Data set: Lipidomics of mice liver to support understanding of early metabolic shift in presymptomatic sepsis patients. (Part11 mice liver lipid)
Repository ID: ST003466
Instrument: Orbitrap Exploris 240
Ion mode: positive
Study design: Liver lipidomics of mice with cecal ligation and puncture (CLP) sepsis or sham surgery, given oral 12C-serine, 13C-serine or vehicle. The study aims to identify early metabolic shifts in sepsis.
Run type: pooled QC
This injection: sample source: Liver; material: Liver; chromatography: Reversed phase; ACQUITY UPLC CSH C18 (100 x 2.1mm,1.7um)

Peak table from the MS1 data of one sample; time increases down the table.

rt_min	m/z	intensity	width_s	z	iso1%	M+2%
1.91	546.353	1.3e6	4	1	25	5
1.91	427.303	5.6e5	4	1	27	-
1.91	662.322	4.8e5	3	1	47	-
1.95	255.211	1.2e6	2	-	-	-
1.97	523.097	3.7e6	2	-	-	-
1.97	524.098	2.2e6	4	-	-	-
1.99	268.978	3.7e6	4	-	-	-
1.99	300.061	3.6e6	5	-	-	-
1.99	562.130	3.0e6	6	-	-	-
1.99	341.055	1.8e6	5	-	-	-
2.00	580.192	4.7e6	5	-	-	-
2.00	429.089	4.2e6	4	-	-	-
2.00	581.190	3.9e6	5	-	-	-
2.00	267.000	3.1e6	5	-	-	-
2.00	227.450	3.1e6	5	-	-	-
2.01	503.108	5.1e6	5	-	-	-
2.01	248.059	4.8e6	5	-	-	-
2.01	226.042	3.2e6	2	-	-	-
2.01	536.166	2.9e6	6	-	-	-
2.01	207.033	2.7e6	5	-	-	-
2.01	301.059	2.4e6	5	-	-	-
2.01	227.447	2.2e6	6	-	-	-
2.04	284.331	4.1e6	3	-	-	-
2.07	545.079	4.4e5	4	-	-	-
2.09	614.143	4.2e6	7	-	-	-
2.09	540.123	2.5e6	4	1	39	31
2.09	523.097	2.1e6	4	1	45	29
2.09	597.116	2.1e6	4	1	56	-
2.09	568.158	8.5e5	4	-	-	-
2.10	388.394	7.1e5	48	-	-	-
2.10	569.156	6.2e5	3	1	49	-
2.11	508.189	3.5e5	4	-	-	-
2.13	892.439	4.4e5	2	1	85	-
2.14	714.605	2.0e6	5	-	-	-
2.14	728.622	6.0e5	5	-	-	-
2.15	353.266	4.4e6	4	1	24	-
2.15	483.226	1.2e6	6	1	19	-
2.15	399.259	5.1e5	5	1	39	-
2.15	525.375	4.7e5	7	-	-	-
2.15	371.240	4.0e5	6	-	-	-
